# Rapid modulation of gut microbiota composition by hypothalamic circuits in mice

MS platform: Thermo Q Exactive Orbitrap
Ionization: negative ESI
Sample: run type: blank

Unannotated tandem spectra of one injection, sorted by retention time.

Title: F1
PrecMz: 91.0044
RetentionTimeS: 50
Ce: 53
masses: [60.9042, 63.2628, 63.8362, 82.4710, 84.1805]
heights: [826, 821, 793, 999, 995]

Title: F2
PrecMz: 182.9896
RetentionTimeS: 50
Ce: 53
masses: [68.9959, 112.9871]
heights: [999, 257]

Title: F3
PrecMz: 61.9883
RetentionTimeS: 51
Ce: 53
masses: [61.9883]
heights: [999]

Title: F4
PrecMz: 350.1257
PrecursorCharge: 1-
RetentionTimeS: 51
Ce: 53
masses: [52.0630, 59.0700, 61.9884, 79.9577, 91.9905, 95.9525, 96.9611, 127.0388, 265.1483, 350.1263]
heights: [31, 32, 90, 221, 46, 47, 999, 40, 148, 75]

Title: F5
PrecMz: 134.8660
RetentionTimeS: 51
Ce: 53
masses: [91.9927, 92.0262, 99.9269, 134.8669]
heights: [290, 377, 532, 999]

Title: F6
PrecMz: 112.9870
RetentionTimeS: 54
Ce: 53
masses: [68.9958, 112.9871]
heights: [999, 35]

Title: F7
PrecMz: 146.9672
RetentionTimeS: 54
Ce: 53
masses: [61.9884]
heights: [999]

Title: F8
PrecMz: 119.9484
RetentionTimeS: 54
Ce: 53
masses: [61.9884]
heights: [999]

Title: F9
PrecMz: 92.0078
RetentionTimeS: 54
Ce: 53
masses: [53.8173, 54.6217, 55.2998, 63.6648, 69.1775]
heights: [871, 786, 904, 804, 999]

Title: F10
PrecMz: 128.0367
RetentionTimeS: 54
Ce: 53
masses: [83.8466, 84.6174, 99.0341, 128.0368]
heights: [114, 110, 130, 999]

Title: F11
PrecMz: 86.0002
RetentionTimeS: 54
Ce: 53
masses: [77.5509, 86.0002]
heights: [52, 999]

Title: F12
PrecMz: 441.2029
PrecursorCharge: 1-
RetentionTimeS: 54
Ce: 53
masses: [55.0037, 65.9986, 87.1144, 91.9894, 91.9948, 141.0478, 145.0242, 214.1585, 293.3535, 371.8407, 379.4443, 441.2050]
heights: [300, 409, 334, 999, 376, 360, 369, 289, 307, 307, 302, 807]

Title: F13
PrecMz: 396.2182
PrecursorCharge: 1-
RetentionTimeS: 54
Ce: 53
masses: [60.0140, 61.9884, 79.9580, 91.9921, 119.0518, 162.8369, 183.0130, 186.7726, 196.8081, 285.9647, 308.9028, 311.1700, 319.1727, 396.2223]
heights: [480, 552, 430, 703, 999, 526, 904, 474, 565, 480, 602, 774, 569, 750]

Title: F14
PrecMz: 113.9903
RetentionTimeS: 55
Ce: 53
masses: [63.9534, 68.9960, 69.9992, 74.4226, 85.3351, 93.3687]
heights: [456, 999, 874, 451, 614, 529]

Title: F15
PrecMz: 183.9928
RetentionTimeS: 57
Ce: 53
masses: [63.9689, 68.9959, 69.9993, 91.9911, 112.9872, 113.9904, 127.8380]
heights: [32, 999, 492, 92, 79, 206, 40]

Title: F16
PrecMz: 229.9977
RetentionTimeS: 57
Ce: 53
masses: [64.0190, 67.9099, 68.9958, 69.9993, 112.9869, 113.9903, 147.9462, 183.9922]
heights: [30, 34, 999, 255, 136, 120, 34, 61]

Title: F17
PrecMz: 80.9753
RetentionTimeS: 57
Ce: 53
masses: [55.1411, 63.5051]
heights: [999, 751]

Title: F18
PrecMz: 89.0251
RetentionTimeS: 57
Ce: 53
masses: [51.3967, 59.1390, 76.5959, 89.0251]
heights: [111, 111, 117, 999]

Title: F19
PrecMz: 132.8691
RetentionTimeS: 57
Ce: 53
masses: [68.9958, 71.0141, 85.0908, 91.9912, 112.9870, 115.0050, 119.9713, 132.8693]
heights: [999, 154, 98, 105, 255, 264, 109, 989]

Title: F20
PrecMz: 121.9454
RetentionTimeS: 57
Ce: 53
masses: [61.9883, 67.6966, 105.4920]
heights: [999, 47, 43]

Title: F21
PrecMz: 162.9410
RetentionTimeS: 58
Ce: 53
masses: [61.9884, 78.9977, 91.9923, 92.0150, 125.8496]
heights: [999, 43, 114, 40, 40]

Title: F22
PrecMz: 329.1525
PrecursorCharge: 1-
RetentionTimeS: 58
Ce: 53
masses: [55.9327, 79.8685, 80.9210, 91.9918, 147.1483, 148.0547, 195.0792, 205.1245, 217.0624, 221.1544, 236.1057]
heights: [269, 268, 259, 999, 295, 660, 315, 517, 322, 653, 325]

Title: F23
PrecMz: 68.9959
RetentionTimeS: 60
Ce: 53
masses: [58.9273, 59.6191, 60.5638]
heights: [844, 999, 909]

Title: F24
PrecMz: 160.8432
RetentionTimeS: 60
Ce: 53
masses: [61.2155, 108.4559, 114.7119, 133.3070, 160.8435]
heights: [31, 35, 36, 40, 999]

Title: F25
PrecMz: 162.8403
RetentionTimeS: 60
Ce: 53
masses: [61.9885, 64.9457, 88.8718, 91.9915, 120.0414, 162.8405]
heights: [146, 36, 37, 52, 39, 999]

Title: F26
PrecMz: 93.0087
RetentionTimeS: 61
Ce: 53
masses: [52.9769, 59.7206, 64.9001, 74.3759, 80.1504, 80.3919, 81.7805]
heights: [969, 833, 949, 985, 949, 892, 999]

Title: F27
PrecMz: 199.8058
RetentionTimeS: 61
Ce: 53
masses: [75.9985, 91.9908, 162.8404, 164.8373, 199.8060]
heights: [82, 191, 999, 848, 363]

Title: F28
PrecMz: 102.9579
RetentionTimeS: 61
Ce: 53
masses: [52.4496, 53.2798, 53.4310, 59.0139, 61.9885, 64.2964, 78.8372, 91.9908, 100.1759]
heights: [617, 739, 739, 999, 806, 794, 746, 807, 797]

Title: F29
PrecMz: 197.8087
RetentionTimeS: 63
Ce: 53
masses: [61.9883, 76.0425, 91.9927, 129.0822, 160.8439, 162.8405, 197.8092]
heights: [396, 126, 188, 159, 322, 999, 376]

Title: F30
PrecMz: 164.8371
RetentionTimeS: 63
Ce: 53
masses: [53.0229, 59.9538, 61.9886, 75.9565, 80.9113, 91.9881, 91.9931, 121.9135, 136.0175, 164.8379]
heights: [289, 273, 790, 355, 320, 313, 502, 356, 312, 999]

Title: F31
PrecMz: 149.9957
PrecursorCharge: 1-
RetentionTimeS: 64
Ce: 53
masses: [63.8999, 106.0063, 122.0007, 149.9959]
heights: [53, 422, 127, 999]

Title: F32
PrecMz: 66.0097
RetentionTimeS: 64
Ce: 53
masses: [50.6822, 51.1457, 66.0098]
heights: [16, 15, 999]

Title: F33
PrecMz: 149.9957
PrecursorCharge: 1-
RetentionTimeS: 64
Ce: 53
masses: [50.5628, 51.1931, 54.8647, 61.9338, 62.5732, 63.2727, 67.8400, 82.7654]
heights: [675, 676, 729, 796, 800, 817, 841, 999]

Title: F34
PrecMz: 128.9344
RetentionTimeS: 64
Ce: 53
masses: [84.9437, 91.9908, 103.0894, 104.0023]
heights: [999, 342, 211, 163]

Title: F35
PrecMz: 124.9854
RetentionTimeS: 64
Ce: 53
masses: [61.9883, 110.8992, 113.0160, 120.1586]
heights: [999, 26, 24, 21]

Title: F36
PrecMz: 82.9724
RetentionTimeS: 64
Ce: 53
masses: [83.0260]
heights: [999]

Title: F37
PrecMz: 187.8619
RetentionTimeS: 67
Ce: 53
masses: [61.9883, 67.0300, 72.0676, 91.9895, 95.0682, 106.0120, 141.8693, 147.9870]
heights: [999, 141, 132, 246, 132, 133, 302, 141]

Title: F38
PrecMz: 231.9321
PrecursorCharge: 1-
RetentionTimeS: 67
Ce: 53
masses: [61.9883, 84.3689, 91.9888, 99.9271]
heights: [999, 36, 50, 103]

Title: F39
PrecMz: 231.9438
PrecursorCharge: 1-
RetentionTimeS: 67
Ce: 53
masses: [61.9884, 99.9271, 158.9397, 184.0925, 195.0434, 211.1751, 220.8457]
heights: [999, 79, 39, 43, 40, 41, 36]

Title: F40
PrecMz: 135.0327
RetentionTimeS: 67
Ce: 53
masses: [62.0732, 92.0264, 95.0304, 99.9268, 122.0892, 135.0328]
heights: [334, 782, 315, 999, 358, 566]

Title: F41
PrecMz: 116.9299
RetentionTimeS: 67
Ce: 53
masses: [73.0298, 91.9888, 91.9938, 99.9269, 116.9299]
heights: [339, 78, 85, 999, 551]

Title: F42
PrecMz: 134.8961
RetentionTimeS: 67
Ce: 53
masses: [65.0150, 92.0265, 99.9267, 109.0443, 118.1263, 120.8453, 134.8962]
heights: [249, 539, 875, 263, 237, 230, 999]

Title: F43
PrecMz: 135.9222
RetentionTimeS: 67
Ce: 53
masses: [61.9884, 79.0834, 91.9897, 91.9946, 101.0478]
heights: [999, 207, 460, 253, 197]

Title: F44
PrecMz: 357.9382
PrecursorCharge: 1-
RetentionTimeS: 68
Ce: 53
masses: [61.9884, 91.9911, 96.9492, 118.8460, 123.9405, 124.9545, 172.0643, 304.0266]
heights: [999, 123, 67, 77, 80, 68, 85, 83]

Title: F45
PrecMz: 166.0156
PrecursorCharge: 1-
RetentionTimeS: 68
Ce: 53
masses: [62.9237, 67.0190, 79.9580, 91.9916, 95.0149, 104.9033]
heights: [632, 889, 611, 999, 732, 748]

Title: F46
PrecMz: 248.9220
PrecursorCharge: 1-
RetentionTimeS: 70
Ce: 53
masses: [52.0355, 55.8903, 61.9882, 63.0599, 114.9597]
heights: [760, 931, 927, 883, 999]

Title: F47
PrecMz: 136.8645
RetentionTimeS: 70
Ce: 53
masses: [56.0477, 65.9985, 79.9576, 80.9653, 91.9915, 104.9313, 136.8645]
heights: [194, 999, 432, 209, 245, 239, 500]

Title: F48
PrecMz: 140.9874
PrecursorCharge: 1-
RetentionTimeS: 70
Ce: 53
masses: [91.9916, 98.9352, 117.8554]
heights: [999, 502, 574]

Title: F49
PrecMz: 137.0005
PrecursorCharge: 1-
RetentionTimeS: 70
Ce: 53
masses: [50.9776, 57.0401, 65.9987, 66.9001, 79.9580, 80.9655, 81.0088, 93.0355, 137.0005]
heights: [131, 202, 999, 163, 386, 192, 147, 162, 191]

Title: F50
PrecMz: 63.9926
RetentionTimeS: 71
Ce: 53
masses: [62.6761, 63.9926]
heights: [23, 999]

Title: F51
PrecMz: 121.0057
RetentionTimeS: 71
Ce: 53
masses: [65.9986, 79.9578, 84.9422, 91.9905]
heights: [999, 534, 435, 500]

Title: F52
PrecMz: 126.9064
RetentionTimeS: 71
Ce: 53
masses: [61.9883, 82.9464, 87.0590, 91.9895, 126.9063]
heights: [116, 999, 115, 142, 936]

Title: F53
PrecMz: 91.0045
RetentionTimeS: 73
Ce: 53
masses: [56.1917, 80.2124]
heights: [849, 999]

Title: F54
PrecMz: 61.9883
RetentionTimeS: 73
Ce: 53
masses: [61.9883]
heights: [999]

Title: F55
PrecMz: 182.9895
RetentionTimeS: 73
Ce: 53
masses: [68.9959, 91.9904, 112.9870]
heights: [999, 34, 201]

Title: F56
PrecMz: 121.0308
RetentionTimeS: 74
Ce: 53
masses: [56.9317, 65.9988, 71.9186, 79.9578, 80.9907, 81.9736, 91.9908, 106.0534, 121.0315]
heights: [255, 842, 284, 418, 280, 291, 481, 322, 999]

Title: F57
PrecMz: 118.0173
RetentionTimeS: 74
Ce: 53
masses: [66.0097, 81.8728, 100.9275, 118.0176]
heights: [999, 224, 407, 364]

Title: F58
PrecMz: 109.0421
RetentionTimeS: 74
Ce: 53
masses: [53.4982, 54.8191, 82.0305, 82.1609, 91.9924]
heights: [564, 531, 999, 631, 818]

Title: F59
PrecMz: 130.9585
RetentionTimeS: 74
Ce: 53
masses: [51.1910, 63.1177, 95.6624, 102.8182]
heights: [760, 946, 999, 909]

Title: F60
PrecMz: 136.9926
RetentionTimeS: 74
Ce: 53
masses: [53.9388, 58.0388, 62.9920, 65.9985, 79.9580, 80.9659, 91.9889, 99.9269]
heights: [509, 483, 431, 999, 942, 667, 602, 915]

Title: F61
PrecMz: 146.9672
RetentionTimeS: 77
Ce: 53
masses: [61.9883]
heights: [999]

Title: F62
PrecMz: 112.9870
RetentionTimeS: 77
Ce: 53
masses: [68.9958, 112.9869]
heights: [999, 38]

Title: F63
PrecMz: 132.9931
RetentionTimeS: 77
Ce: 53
masses: [68.9958, 91.9911, 112.9870]
heights: [999, 57, 139]

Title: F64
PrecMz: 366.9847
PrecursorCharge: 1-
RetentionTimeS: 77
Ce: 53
masses: [68.9959, 91.9901, 112.9871, 182.9895]
heights: [999, 23, 230, 36]

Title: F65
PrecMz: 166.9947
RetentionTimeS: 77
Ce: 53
masses: [68.9959, 91.9906, 106.0349, 146.9276]
heights: [999, 77, 39, 45]

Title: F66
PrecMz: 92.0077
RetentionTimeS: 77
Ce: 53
masses: [51.9314, 60.0638, 65.9011, 75.0251]
heights: [953, 917, 795, 999]

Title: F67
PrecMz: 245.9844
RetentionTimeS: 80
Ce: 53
masses: [61.9883]
heights: [999]

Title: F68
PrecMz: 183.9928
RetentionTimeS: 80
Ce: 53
masses: [68.9958, 69.9992, 91.9887, 91.9937, 112.9868, 113.9904]
heights: [999, 481, 25, 26, 89, 234]

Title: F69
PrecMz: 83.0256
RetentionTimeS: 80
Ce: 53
masses: [53.9852, 56.0015, 68.0018, 83.0257]
heights: [9, 10, 16, 999]

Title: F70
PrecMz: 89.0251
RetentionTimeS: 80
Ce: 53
masses: [53.0250, 55.4245, 74.4800, 89.0251]
heights: [87, 96, 108, 999]

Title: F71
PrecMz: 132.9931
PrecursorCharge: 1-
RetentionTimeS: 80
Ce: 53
masses: [66.6050, 70.3754, 80.9658, 90.0106]
heights: [269, 272, 353, 999]

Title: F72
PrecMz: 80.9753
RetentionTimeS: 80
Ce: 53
masses: [55.3684, 59.3489]
heights: [999, 956]

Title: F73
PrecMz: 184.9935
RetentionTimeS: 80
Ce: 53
masses: [68.9959, 91.9899, 114.9909, 115.0383, 141.8945]
heights: [999, 121, 150, 118, 149]

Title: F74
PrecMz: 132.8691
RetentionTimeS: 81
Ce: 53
masses: [57.0729, 60.9231, 64.0602, 68.9958, 83.1120, 112.9870, 132.8694]
heights: [32, 33, 41, 999, 37, 182, 249]
